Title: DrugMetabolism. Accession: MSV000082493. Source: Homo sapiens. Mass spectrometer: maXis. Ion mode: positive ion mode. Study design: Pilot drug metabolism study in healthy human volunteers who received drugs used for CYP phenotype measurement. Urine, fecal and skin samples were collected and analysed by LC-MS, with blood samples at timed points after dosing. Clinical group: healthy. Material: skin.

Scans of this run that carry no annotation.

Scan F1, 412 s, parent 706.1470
109.0905 0.087
115.0736 0.085
117.0881 0.314
133.0837 0.147
157.1160 0.091
166.1186 0.096
175.1325 0.316
177.0975 0.076
204.1512 0.096
227.2010 0.267
232.1157 0.098
257.2411 0.076
264.1918 0.098
283.2638 0.341
363.9206 0.192
365.1378 1.000
366.1376 0.171
409.2693 0.118
496.3286 0.089
543.3892 0.080
563.3768 0.085
615.1838 0.076
672.7466 0.091
695.1649 0.096
703.4813 0.109
703.5328 0.105
703.6296 0.087
706.1472 0.849

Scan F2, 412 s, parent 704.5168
109.0981 0.105
117.0876 0.403
137.1071 0.140
159.1410 0.095
175.1320 0.171
203.1027 0.114
204.1495 0.092
207.1346 0.124
217.1041 0.143
217.1743 0.143
227.2007 0.352
233.1705 0.114
244.1727 0.124
248.1627 0.098
280.3133 0.102
283.2607 0.463
284.2659 0.149
286.8633 0.098
306.2058 0.171
364.2580 0.124
365.1389 1.000
366.1406 0.222
389.2507 0.092
429.1145 0.092
647.5324 0.108
690.4517 0.140
702.4914 0.098
702.5443 0.140

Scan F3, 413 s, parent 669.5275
81.0301 0.028
85.0630 0.032
101.0593 0.029
129.0667 0.030
169.1206 0.026
175.1263 0.026
176.9994 0.032
189.0992 0.031
191.9777 0.026
229.0094 0.025
229.1604 0.023
233.1507 0.052
236.1709 0.036
249.0571 0.028
309.2849 0.025
311.2966 0.056
329.1586 0.028
337.1022 0.025
365.1404 0.043
469.3274 0.025
666.5918 0.032
666.6406 0.128
667.0831 0.024
667.2427 0.028
667.3802 0.041
667.5509 0.172
667.6415 0.060
669.5288 1.000

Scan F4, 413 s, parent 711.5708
89.0555 0.085
99.0784 0.061
101.0886 0.074
108.0826 0.062
117.0943 0.105
137.0997 0.061
157.1054 0.059
159.1384 0.127
174.0738 0.061
205.1612 0.096
206.1351 0.064
217.2014 0.059
233.1726 0.096
323.2357 0.059
365.1417 0.189
366.1353 0.252
381.2859 0.064
396.1270 0.057
691.5175 0.068
708.4548 0.068
708.5068 0.099
708.5818 0.145
708.9485 0.062
709.2167 0.112
709.4590 0.086
709.5803 0.103
709.6517 0.066
711.5705 1.000

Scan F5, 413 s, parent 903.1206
159.1119 0.084
178.1404 0.064
189.1646 0.062
199.1669 0.056
219.1651 0.088
233.1717 0.086
236.1569 0.058
243.1776 0.067
265.1649 0.056
302.2105 0.069
305.8730 0.067
464.8332 0.071
474.3507 0.071
505.3366 0.094
563.3782 0.077
608.9136 0.062
679.4664 0.071
751.3515 0.062
756.3082 0.060
822.5641 0.067
853.5830 0.114
866.9775 0.073
897.7595 0.058
899.2060 0.064
900.1371 0.146
901.4849 0.075
901.6122 0.258
903.1228 1.000

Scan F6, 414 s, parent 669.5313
85.0957 0.039
95.0840 0.033
101.0947 0.055
117.0881 0.116
134.0874 0.034
170.1159 0.032
182.0885 0.046
208.1416 0.032
228.9864 0.057
229.2100 0.035
262.2516 0.032
264.1704 0.032
267.1629 0.033
311.2952 0.125
313.3064 0.041
356.3546 0.032
368.0281 0.050
389.9541 0.034
429.0944 0.033
507.3604 0.033
611.3067 0.035
666.4470 0.051
666.6328 0.169
667.0953 0.033
667.4295 0.109
667.5516 0.184
667.6335 0.141
669.5298 1.000

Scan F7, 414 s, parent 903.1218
130.0975 0.054
175.1336 0.048
225.0390 0.048
233.1541 0.046
233.1769 0.061
235.1834 0.069
265.1972 0.052
296.1000 0.054
332.2315 0.074
401.2389 0.063
449.3081 0.056
501.2802 0.061
687.5266 0.050
737.4926 0.067
826.0212 0.050
854.6213 0.050
873.5012 0.054
882.1885 0.067
887.1938 0.067
899.6508 0.081
899.7086 0.050
900.1469 0.102
900.2840 0.080
900.6614 0.211
901.1487 0.057
901.4974 0.133
901.6080 0.267
903.1197 1.000

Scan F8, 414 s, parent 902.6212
99.0707 0.041
101.0930 0.034
133.0755 0.043
175.1312 0.110
198.0843 0.042
215.1479 0.048
242.2173 0.037
270.7113 0.047
290.6859 0.034
291.2108 0.042
302.7110 0.035
310.1943 0.037
353.2575 0.037
362.7766 0.045
365.2609 0.033
383.3672 0.059
425.3503 0.033
503.3051 0.042
679.4719 0.046
691.5019 0.033
841.8259 0.035
891.6006 0.041
894.9909 0.039
895.6008 0.034
899.7395 0.048
900.1348 0.084
900.6401 0.137
902.6253 1.000

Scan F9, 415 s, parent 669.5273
87.0762 0.052
98.0549 0.044
115.0719 0.044
133.0854 0.087
138.1080 0.077
139.1460 0.042
217.1752 0.058
227.1441 0.046
235.2369 0.044
258.2035 0.056
278.2940 0.050
291.1841 0.046
294.2154 0.064
309.2728 0.054
311.3001 0.119
325.2053 0.079
337.1130 0.079
355.1631 0.044
371.3154 0.050
375.2506 0.042
392.0515 0.042
438.3606 0.052
576.3655 0.060
584.3860 0.048
666.6058 0.054
667.5345 0.162
667.6450 0.112
669.5270 1.000

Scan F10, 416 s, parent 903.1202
89.0534 0.057
99.0775 0.030
127.0784 0.028
133.0828 0.027
159.1371 0.041
236.1727 0.030
273.1907 0.054
295.0816 0.030
331.2069 0.031
352.2546 0.027
377.2005 0.027
451.1621 0.029
503.3088 0.050
505.3353 0.047
522.3711 0.032
663.4627 0.029
706.1368 0.034
716.5252 0.031
770.4451 0.030
796.5326 0.032
899.6302 0.072
899.7117 0.058
900.1497 0.081
900.6467 0.070
900.7280 0.028
901.1338 0.083
901.6152 0.117
903.1258 1.000

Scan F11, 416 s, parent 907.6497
117.0879 0.197
217.1851 0.139
233.1777 0.114
244.1680 0.074
257.2196 0.054
265.1897 0.067
283.2612 0.058
291.2292 0.060
302.2093 0.076
351.2431 0.056
376.4649 0.067
445.3249 0.078
496.8286 0.076
505.3032 0.060
653.1088 0.058
837.0907 0.058
865.0887 0.054
898.7736 0.063
903.1262 0.662
903.6349 1.000
904.1221 0.418
904.5896 0.092
904.6335 0.154
904.6836 0.121
904.8452 0.060
905.1312 0.074
905.6870 0.065
907.6506 0.685

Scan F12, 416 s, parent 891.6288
81.0266 0.274
87.0387 0.271
99.0764 0.421
101.0913 0.219
117.0882 1.000
157.1216 0.406
159.1359 0.494
175.1323 0.241
186.1232 0.338
215.1430 0.351
244.1661 0.500
273.1873 0.570
302.7126 0.223
331.2285 0.256
360.7524 0.204
389.2506 0.296
447.3201 0.216
448.3076 0.198
505.3459 0.357
563.3725 0.271
621.4172 0.281
622.4287 0.262
679.4595 0.344
737.5025 0.277
795.5373 0.207
854.5895 0.192
888.1064 0.247
889.6440 0.183

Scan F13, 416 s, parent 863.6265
87.0754 0.035
89.0541 0.028
115.0718 0.027
122.0579 0.027
155.1033 0.028
157.1228 0.031
159.1362 0.034
175.1296 0.036
183.0225 0.034
215.1693 0.031
233.1708 0.064
251.8202 0.037
253.8474 0.036
313.1986 0.033
339.0873 0.033
349.7648 0.029
460.2723 0.035
466.2881 0.029
477.2017 0.032
477.3370 0.033
726.7732 0.033
735.1094 0.032
822.2350 0.033
828.0146 0.031
859.6572 0.134
860.6485 0.121
861.6696 0.058
863.6220 1.000

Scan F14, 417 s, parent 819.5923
108.0808 0.069
117.0882 0.220
175.1312 0.157
206.1410 0.091
207.1473 0.065
231.1515 0.061
233.1747 0.084
281.2527 0.048
306.2062 0.074
331.2285 0.063
364.2522 0.095
384.3701 0.048
438.7812 0.049
483.3477 0.058
497.3341 0.047
554.3649 0.049
582.4080 0.043
583.8842 0.052
612.4005 0.048
698.9646 0.044
795.5420 0.049
797.9274 0.048
815.6198 0.126
816.6192 0.182
817.5724 0.063
817.6218 0.095
817.6550 0.063
819.5919 1.000

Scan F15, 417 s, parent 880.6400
99.0769 0.310
101.0931 0.486
108.0823 0.791
115.0727 0.365
117.0865 0.791
137.1053 0.423
157.1225 0.171
159.1380 0.282
166.1295 0.197
175.1325 1.000
204.1514 0.670
217.1061 0.176
233.1759 0.939
253.2076 0.134
262.1949 0.552
291.2177 0.632
291.7176 0.191
320.2383 0.257
349.2591 0.144
350.2632 0.156
367.2715 0.327
407.2982 0.141
599.4364 0.144
715.5305 0.156
876.6962 0.166
877.6753 0.151
878.2368 0.154
878.5777 0.169

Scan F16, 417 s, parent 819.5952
87.0408 0.054
101.0948 0.075
117.0903 0.099
159.1337 0.065
175.1323 0.213
195.1466 0.063
231.1606 0.060
233.1733 0.089
286.8578 0.041
287.1938 0.032
331.2096 0.046
383.2581 0.050
409.2652 0.043
467.3045 0.062
467.8067 0.040
496.3268 0.058
525.8470 0.034
526.3477 0.050
554.8795 0.046
583.3946 0.037
584.3791 0.049
612.4082 0.031
613.4036 0.041
815.6238 0.188
816.6151 0.068
817.5697 0.039
817.6267 0.107
819.5947 1.000

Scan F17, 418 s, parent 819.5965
87.0413 0.033
99.0749 0.075
115.0726 0.038
117.0871 0.108
157.1210 0.036
166.1232 0.034
175.1366 0.052
186.1259 0.028
195.1502 0.049
233.1732 0.058
273.1845 0.046
302.2143 0.033
306.2045 0.030
349.2586 0.037
380.7477 0.029
383.3735 0.042
407.3188 0.040
415.2501 0.034
416.2585 0.035
438.2868 0.028
447.2876 0.029
467.8135 0.037
583.3936 0.034
815.6281 0.076
816.6219 0.056
817.6365 0.094
818.0345 0.027
819.5961 1.000

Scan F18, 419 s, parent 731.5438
89.0550 0.025
101.0917 0.032
103.0726 0.037
108.0842 0.030
117.0835 0.044
133.0800 0.029
159.1342 0.066
160.1425 0.028
169.0783 0.027
175.1317 0.055
195.1467 0.029
217.1782 0.048
233.1730 0.030
276.2478 0.039
278.2135 0.036
309.2782 0.241
352.2382 0.029
381.7801 0.032
385.3683 0.030
389.2491 0.031
489.3351 0.034
541.3276 0.029
727.5515 0.027
727.8185 0.035
728.4948 0.037
728.5511 0.041
729.5872 0.065
731.5447 1.000

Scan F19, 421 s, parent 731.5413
101.0945 0.021
108.0839 0.017
117.0887 0.023
131.0755 0.017
175.1307 0.039
176.1377 0.020
207.1435 0.020
251.0623 0.017
279.2628 0.020
309.2791 0.081
310.2828 0.055
311.1973 0.019
312.2436 0.020
318.2238 0.022
384.3746 0.042
427.3596 0.023
536.5388 0.018
584.3372 0.021
617.3281 0.017
711.9316 0.020
720.2520 0.029
727.4832 0.032
727.6109 0.027
727.9962 0.023
729.0073 0.018
729.4946 0.019
729.5850 0.083
731.5414 1.000

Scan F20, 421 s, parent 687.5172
99.0757 0.033
108.0844 0.078
115.0629 0.026
117.0881 0.105
118.0918 0.032
137.1065 0.061
157.1187 0.057
159.1391 0.026
166.1287 0.057
175.1290 0.130
176.1367 0.032
211.1097 0.025
215.1635 0.038
233.1739 0.057
279.2000 0.022
291.2209 0.024
309.2765 0.029
311.3006 0.030
345.0689 0.049
457.2017 0.028
513.2577 0.096
569.3187 0.070
625.3840 0.136
626.3781 0.055
684.5587 0.026
685.4365 0.041
685.5579 0.064
687.5177 1.000

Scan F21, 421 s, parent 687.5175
99.0768 0.025
108.0825 0.060
117.0881 0.105
127.1129 0.012
137.1017 0.025
159.1326 0.019
166.1282 0.018
170.1259 0.015
173.1177 0.016
175.1322 0.038
195.1473 0.023
207.1442 0.013
215.1499 0.024
233.1789 0.038
256.2343 0.012
262.1969 0.019
312.3103 0.013
513.2603 0.021
569.3021 0.026
621.4060 0.018
625.3783 0.078
626.3925 0.040
647.3578 0.013
683.5775 0.021
685.4288 0.040
685.5045 0.021
685.5405 0.020
687.5152 1.000

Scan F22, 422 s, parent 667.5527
123.0804 0.050
147.1087 0.068
149.1340 0.060
159.1334 0.045
166.1263 0.048
175.1315 0.071
229.2007 0.081
233.2280 0.078
236.1803 0.045
283.1764 0.132
291.2315 0.096
311.2987 0.152
383.3700 0.295
384.3730 0.142
391.3328 0.048
495.2769 0.058
551.3223 0.093
552.3285 0.164
608.3837 0.083
609.3952 0.050
623.0562 0.046
664.4413 0.071
664.4903 0.068
664.6893 0.060
665.3450 0.060
665.4658 0.051
665.5853 0.065
667.5501 1.000

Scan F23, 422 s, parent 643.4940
117.0887 0.038
133.0711 0.025
159.1389 0.033
161.1358 0.028
204.1573 0.046
255.2296 0.049
255.2541 0.031
257.1360 0.025
269.2442 0.039
273.2456 0.025
275.0661 0.033
281.2527 0.027
283.2632 0.127
284.0687 0.025
308.0849 0.029
329.1591 0.061
340.1240 0.031
387.1895 0.029
507.4364 0.026
625.3852 0.041
638.2009 0.026
640.5174 0.033
640.9315 0.033
641.4152 0.027
641.5144 0.032
641.6151 0.038
641.9832 0.032
643.4886 1.000

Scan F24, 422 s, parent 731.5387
81.0356 0.059
90.0580 0.067
101.0759 0.071
117.0958 0.109
147.1277 0.121
194.1254 0.055
213.2268 0.083
225.1783 0.081
225.2381 0.055
236.1670 0.071
263.0398 0.069
292.3108 0.064
301.1575 0.095
309.2743 0.062
320.1556 0.064
325.0740 0.057
328.1669 0.057
358.2247 0.064
362.1990 0.057
690.0939 0.059
727.8220 0.074
727.9937 0.062
728.0360 0.112
728.5691 0.076
729.4033 0.135
729.4875 0.086
729.5762 0.121
731.5398 1.000

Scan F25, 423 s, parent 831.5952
101.0927 0.060
117.0903 0.149
157.1213 0.073
159.1366 0.274
175.1298 0.082
176.7942 0.047
186.1217 0.062
208.1532 0.042
217.1800 0.052
224.1721 0.060
233.2018 0.040
235.2041 0.056
247.8342 0.048
262.7120 0.042
263.1750 0.042
273.1874 0.052
291.2153 0.048
294.2112 0.057
299.2041 0.045
492.2415 0.042
505.3323 0.042
518.4220 0.042
670.5939 0.043
735.4883 0.050
797.5625 0.041
828.6561 0.055
829.0140 0.057
831.5908 1.000

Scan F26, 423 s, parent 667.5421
139.1179 0.048
149.1228 0.050
155.0968 0.048
178.1254 0.054
236.1520 0.054
274.2605 0.056
283.1755 0.197
291.2697 0.052
311.2943 0.199
337.1059 0.076
365.1392 0.125
383.3629 0.193
384.3771 0.080
386.3687 0.054
439.1804 0.050
439.2184 0.056
441.3819 0.056
512.4620 0.052
525.5370 0.074
596.4112 0.062
608.3875 0.084
609.4009 0.052
645.0266 0.050
664.4322 0.056
664.5466 0.056
665.4556 0.068
665.5689 0.120
667.5497 1.000

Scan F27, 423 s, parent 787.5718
99.0784 0.055
101.0679 0.048
108.0849 0.065
115.0715 0.036
117.0890 0.046
157.0983 0.027
159.1347 0.028
175.1300 0.049
186.1230 0.076
204.1489 0.026
215.1360 0.042
217.1750 0.051
218.1840 0.047
244.1639 0.036
347.2281 0.034
370.2759 0.028
408.7900 0.027
447.8386 0.028
478.3323 0.027
486.3390 0.027
514.3516 0.028
573.8577 0.039
738.5726 0.028
783.5975 0.049
784.1960 0.033
784.2648 0.027
785.6552 0.040
787.5690 1.000

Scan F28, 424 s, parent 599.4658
84.0823 0.036
87.0414 0.082
99.0728 0.042
108.0832 0.102
117.1002 0.036
124.0806 0.040
153.1277 0.033
175.1269 0.045
219.1428 0.037
233.1749 0.048
235.1408 0.041
267.0883 0.064
271.0855 0.036
276.2264 0.050
293.0208 0.053
307.2123 0.034
323.2357 0.042
327.3138 0.033
355.2964 0.037
357.0899 0.032
371.7451 0.032
420.0035 0.033
533.3123 0.032
556.2300 0.037
575.0024 0.040
578.5865 0.038
596.6020 0.099
599.4620 1.000

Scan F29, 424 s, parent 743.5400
87.0396 0.059
99.0727 0.022
108.0820 0.052
115.0719 0.042
117.0882 0.116
133.0809 0.026
136.1028 0.022
137.1046 0.074
159.1344 0.027
166.1254 0.093
175.1323 0.126
195.1495 0.032
204.1573 0.046
217.1783 0.026
233.1756 0.098
234.1765 0.027
291.2086 0.041
309.2813 0.048
319.3044 0.022
405.7900 0.024
407.3015 0.029
412.3669 0.025
465.3398 0.034
471.2568 0.024
508.4190 0.022
741.5173 0.029
741.5731 0.026
743.5424 1.000

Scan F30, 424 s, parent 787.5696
99.0724 0.061
101.0980 0.072
115.0697 0.056
117.0851 0.072
137.1038 0.082
159.1343 0.102
166.1255 0.073
175.1338 0.088
177.1172 0.072
186.1319 0.062
195.1504 0.061
210.1178 0.043
215.1536 0.060
225.1709 0.051
233.1769 0.095
253.1889 0.062
291.2132 0.085
322.7253 0.044
446.2419 0.050
505.3356 0.055
559.3879 0.043
615.4388 0.043
663.4604 0.052
665.1617 0.043
783.6447 0.080
784.5046 0.051
785.5423 0.069
787.5685 1.000

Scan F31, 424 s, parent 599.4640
99.0778 0.035
117.0876 0.076
137.0995 0.035
159.1409 0.037
177.1127 0.042
180.9792 0.039
187.0182 0.032
193.7795 0.039
196.9903 0.039
201.1454 0.035
215.1792 0.033
241.1528 0.040
246.0590 0.038
269.2608 0.041
271.2196 0.038
355.0836 0.033
371.2419 0.037
395.3783 0.042
413.3732 0.076
415.3752 0.031
434.2984 0.040
461.4055 0.034
519.3288 0.040
555.9504 0.031
597.3231 0.047
597.4722 0.031
597.5950 0.073
599.4622 1.000

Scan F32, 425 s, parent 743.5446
99.0757 0.031
101.0891 0.023
103.0686 0.021
115.0746 0.024
116.0802 0.018
117.0887 0.081
137.1027 0.045
157.1207 0.046
159.1364 0.024
175.1332 0.096
195.1520 0.033
204.1562 0.029
208.1318 0.020
233.1757 0.079
234.1781 0.028
236.1584 0.019
293.2156 0.019
294.2036 0.018
309.2681 0.021
317.1833 0.019
355.2867 0.021
427.3150 0.022
664.0414 0.025
739.6046 0.036
740.5652 0.030
740.6230 0.023
741.7101 0.020
743.5446 1.000

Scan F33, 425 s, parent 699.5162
81.0267 0.034
87.0376 0.049
99.0773 0.057
108.0888 0.031
117.0885 0.109
137.0976 0.064
159.1353 0.065
173.0749 0.111
175.1346 0.087
176.1320 0.034
177.0917 0.030
215.1477 0.036
226.0416 0.033
247.8233 0.036
254.0658 0.032
285.1496 0.042
470.4027 0.034
505.3363 0.034
524.2330 0.035
617.4634 0.130
658.0074 0.031
661.0037 0.043
696.6061 0.036
697.2939 0.062
697.4900 0.048
697.5328 0.040
698.0079 0.034
699.5168 1.000

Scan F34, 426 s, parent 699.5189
108.0841 0.016
111.0407 0.022
159.1350 0.019
175.1342 0.045
176.1325 0.020
178.1064 0.016
204.0895 0.021
207.1472 0.016
217.1882 0.030
236.1443 0.020
271.1881 0.021
311.3047 0.022
355.2944 0.016
397.3814 0.028
409.2642 0.035
494.2971 0.016
510.3949 0.023
545.3652 0.017
583.4094 0.016
617.4540 0.063
618.4772 0.022
695.5909 0.034
696.1510 0.026
696.6243 0.017
697.4671 0.039
697.5639 0.033
697.6530 0.023
699.5184 1.000

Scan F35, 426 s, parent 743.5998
87.0409 0.076
100.0828 0.051
108.0821 0.141
117.0875 0.319
157.1041 0.058
157.1189 0.069
175.1370 0.056
175.1692 0.051
221.1340 0.051
231.1556 0.065
233.1721 0.206
267.0916 0.056
291.2160 0.134
309.2966 0.051
399.2267 0.051
411.3637 0.093
434.3036 0.099
437.8687 0.055
532.5074 0.051
548.4943 0.056
603.8963 0.053
661.5100 0.134
662.4962 0.099
664.4735 0.053
739.6073 0.085
741.5107 0.056
741.6063 0.109
743.5960 1.000

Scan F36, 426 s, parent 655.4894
82.0712 0.041
128.0669 0.047
139.0714 0.038
165.0863 0.038
169.0341 0.042
195.1477 0.050
248.1553 0.056
255.2309 0.044
284.2589 0.047
311.2931 0.042
337.1053 0.499
338.1117 0.247
339.1122 0.064
355.0535 0.044
367.1728 0.036
407.2877 0.042
434.3311 0.039
444.2847 0.036
497.2727 0.039
517.3969 0.039
543.8745 0.039
573.4341 0.137
611.1968 0.041
634.5720 0.083
653.3086 0.036
653.4531 0.098
653.7737 0.058
655.4943 1.000

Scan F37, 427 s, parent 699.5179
115.0693 0.029
117.0870 0.125
159.1342 0.030
175.0967 0.027
175.1306 0.044
176.9606 0.020
180.0876 0.022
228.8142 0.024
233.1741 0.053
248.1554 0.021
267.1783 0.045
284.2668 0.020
305.8601 0.022
309.2795 0.021
356.0818 0.020
365.2463 0.024
367.2747 0.023
417.2533 0.022
503.3138 0.031
617.4478 0.035
618.4689 0.022
632.0358 0.025
691.9673 0.025
696.5630 0.033
697.4569 0.037
697.5615 0.066
697.8019 0.028
699.5150 1.000

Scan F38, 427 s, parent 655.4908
117.0836 0.035
139.1104 0.035
149.0668 0.024
231.1066 0.023
283.2680 0.033
284.2836 0.032
301.0631 0.021
309.2833 0.026
329.7873 0.025
337.1097 0.169
338.1121 0.195
338.6824 0.023
339.1155 0.093
351.3188 0.024
407.2906 0.035
412.2400 0.021
433.3096 0.021
501.3259 0.021
512.2478 0.021
573.4326 0.062
630.5478 0.033
652.5375 0.024
653.4190 0.073
653.4560 0.041
653.5508 0.022
653.6005 0.022
653.9520 0.022
655.4887 1.000

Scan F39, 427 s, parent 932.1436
99.0529 0.051
159.1371 0.055
169.0107 0.051
214.1449 0.060
215.1475 0.072
217.1831 0.058
233.1891 0.074
235.1543 0.057
262.1303 0.051
322.1967 0.076
418.2865 0.064
429.2810 0.053
447.2998 0.070
477.8459 0.049
537.4892 0.053
563.3820 0.060
582.8865 0.053
621.4274 0.068
628.0765 0.049
736.5068 0.053
812.0028 0.055
838.5727 0.060
851.4650 0.057
928.7262 0.053
929.1628 0.138
929.6631 0.154
930.6403 0.325
932.1468 1.000

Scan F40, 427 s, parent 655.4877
115.0692 0.021
139.1016 0.018
149.0555 0.017
151.1173 0.020
169.1770 0.018
186.1203 0.033
197.0789 0.017
261.8423 0.020
262.1788 0.024
288.2324 0.021
337.1034 0.226
338.1010 0.144
339.0515 0.031
339.1082 0.041
365.1374 0.026
456.1996 0.018
496.3156 0.017
573.4401 0.026
574.4457 0.026
579.5103 0.018
622.4581 0.020
653.4099 0.027
653.4448 0.035
653.5146 0.020
653.6819 0.024
653.7853 0.037
653.9491 0.018
655.4881 1.000

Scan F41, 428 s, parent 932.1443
101.0928 0.050
108.0830 0.081
175.1306 0.048
177.0133 0.058
177.1169 0.058
195.0991 0.048
203.1115 0.046
206.1312 0.081
217.1862 0.048
233.1749 0.081
252.1450 0.054
261.1379 0.046
302.2108 0.052
331.7292 0.073
335.2705 0.052
465.3440 0.056
508.8061 0.048
563.3721 0.115
592.8959 0.058
611.4146 0.046
622.4313 0.096
878.4332 0.056
928.6287 0.088
929.1819 0.123
929.6718 0.317
930.1813 0.169
930.6381 0.171
932.1447 1.000

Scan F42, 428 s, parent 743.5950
99.0775 0.062
101.0599 0.056
115.0750 0.094
117.0882 0.240
137.1042 0.134
166.1293 0.056
175.1316 0.277
204.1538 0.056
233.1753 0.142
234.1770 0.068
236.1687 0.058
261.1329 0.060
309.2793 0.222
320.2182 0.068
349.2599 0.084
369.1953 0.056
414.2010 0.058
433.2893 0.076
577.0856 0.060
577.3864 0.074
603.4027 0.056
618.3985 0.070
666.3437 0.060
694.3148 0.058
716.5067 0.060
741.5066 0.068
741.5449 0.060
743.5997 1.000

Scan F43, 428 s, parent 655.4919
99.0277 0.034
129.0642 0.055
155.0717 0.035
177.1084 0.031
187.0381 0.035
220.1479 0.032
221.2203 0.032
253.1931 0.048
283.2640 0.044
293.2983 0.034
325.1588 0.034
337.1040 0.609
338.1095 0.399
339.1098 0.145
339.1468 0.079
366.2619 0.035
371.2460 0.060
501.3016 0.035
573.4396 0.181
619.5310 0.044
633.4020 0.048
639.9957 0.034
647.4367 0.032
651.5119 0.032
652.4774 0.089
653.4401 0.078
653.9617 0.060
655.4910 1.000

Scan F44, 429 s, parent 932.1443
89.0691 0.048
133.0816 0.045
175.1402 0.050
215.1422 0.053
219.1516 0.039
359.2933 0.040
390.2553 0.047
410.7957 0.050
437.1997 0.045
481.2069 0.042
490.4200 0.042
505.3451 0.043
563.3580 0.096
564.3775 0.080
622.4089 0.058
699.4844 0.045
737.5028 0.048
755.4702 0.040
827.9443 0.045
896.9062 0.047
921.1433 0.066
929.1635 0.183
929.6061 0.039
929.6663 0.223
929.8674 0.047
930.1678 0.148
930.6329 0.165
932.1444 1.000

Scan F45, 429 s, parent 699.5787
87.0437 0.065
117.0876 0.141
131.0724 0.055
157.1237 0.051
159.1348 0.130
175.1345 0.103
189.1569 0.053
215.1461 0.048
263.2385 0.051
275.2234 0.063
282.2791 0.061
283.2567 0.048
292.2235 0.065
293.2421 0.082
309.2811 0.057
338.1088 0.061
338.1628 0.055
339.2336 0.059
372.1040 0.065
447.2858 0.057
455.3804 0.069
497.4528 0.053
517.3293 0.074
554.4594 0.067
613.0219 0.055
696.5156 0.063
697.5565 0.091
699.5737 1.000

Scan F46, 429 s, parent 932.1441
103.0714 0.027
108.0878 0.027
115.0701 0.032
157.1189 0.032
159.1341 0.025
206.1399 0.056
214.1319 0.026
217.1795 0.054
233.1802 0.038
234.1912 0.025
237.2180 0.030
246.0178 0.029
258.1594 0.032
389.2622 0.025
391.2690 0.029
409.2859 0.029
496.3219 0.039
563.3757 0.025
583.3946 0.027
592.4143 0.032
737.4933 0.069
768.6901 0.027
922.1604 0.025
927.9528 0.030
929.1774 0.104
929.6701 0.133
930.1782 0.086
932.1435 1.000

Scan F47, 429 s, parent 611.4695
81.0233 0.085
85.0249 0.091
108.0820 0.101
137.1071 0.192
161.0558 0.101
175.1268 0.094
185.1148 0.078
186.1186 0.081
215.1282 0.104
215.1501 0.169
217.1025 0.117
221.0856 0.098
232.1284 0.088
233.1730 0.130
244.1566 0.085
273.1740 0.091
299.2700 0.088
398.7735 0.085
423.2877 0.078
429.2808 0.078
505.3377 0.091
506.3348 0.081
529.4153 0.251
579.9350 0.143
608.4897 0.130
608.5901 0.081
609.9341 0.186
611.4711 1.000

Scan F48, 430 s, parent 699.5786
81.0604 0.090
108.0833 0.151
117.0872 0.092
117.1018 0.095
158.1222 0.066
166.1250 0.072
175.1285 0.079
177.1072 0.069
217.1779 0.107
223.0620 0.066
236.1706 0.084
262.1944 0.074
296.2861 0.077
297.0882 0.072
300.3105 0.064
301.0715 0.069
337.0973 0.082
417.0039 0.066
450.2999 0.138
496.3260 0.069
547.4600 0.097
617.4626 0.194
618.4475 0.066
622.0272 0.066
654.7246 0.077
696.4788 0.105
697.5617 0.141
699.5733 1.000

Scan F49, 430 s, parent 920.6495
101.0937 0.723
115.0722 0.246
117.0876 0.424
159.1397 0.466
175.1332 0.707
186.1239 0.398
233.1747 0.749
244.1682 0.571
264.1840 0.356
273.1862 1.000
274.1987 0.435
293.2049 0.283
293.7045 0.267
302.2128 0.403
302.7086 0.759
313.2056 0.304
331.2275 0.372
389.2508 0.440
418.2896 0.361
447.3206 0.298
563.3749 0.508
621.4211 0.241
679.4622 0.298
737.4922 0.445
795.5330 0.356
853.6046 0.241
917.6477 0.372
918.7094 0.293

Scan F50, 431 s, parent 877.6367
101.1004 0.064
115.0748 0.081
173.1166 0.056
217.1027 0.077
218.1062 0.056
224.1736 0.044
247.2350 0.044
262.1778 0.047
290.7202 0.045
309.2774 0.049
328.0156 0.044
353.2041 0.045
397.3902 0.061
410.2347 0.072
424.3091 0.052
450.2994 0.042
507.8469 0.045
646.4399 0.044
753.8865 0.044
822.2495 0.047
827.6387 0.047
843.6570 0.045
873.6693 0.202
874.6652 0.066
874.7807 0.047
875.5841 0.062
875.6805 0.258
877.6368 1.000

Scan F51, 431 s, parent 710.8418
81.0260 0.092
87.0792 0.097
108.0809 0.129
117.0908 0.376
166.1257 0.259
175.1334 0.398
195.1504 0.124
248.9169 0.082
273.1897 0.085
291.2198 0.117
302.2029 0.097
307.3809 0.090
331.2308 0.164
337.2487 0.075
365.0751 0.090
365.1360 1.000
366.1463 0.234
389.2614 0.114
395.1710 0.097
484.3376 0.077
505.3332 0.099
534.4036 0.080
692.7034 0.080
707.4154 0.082
707.5287 0.090
707.5793 0.239
708.5789 0.152
708.6221 0.102
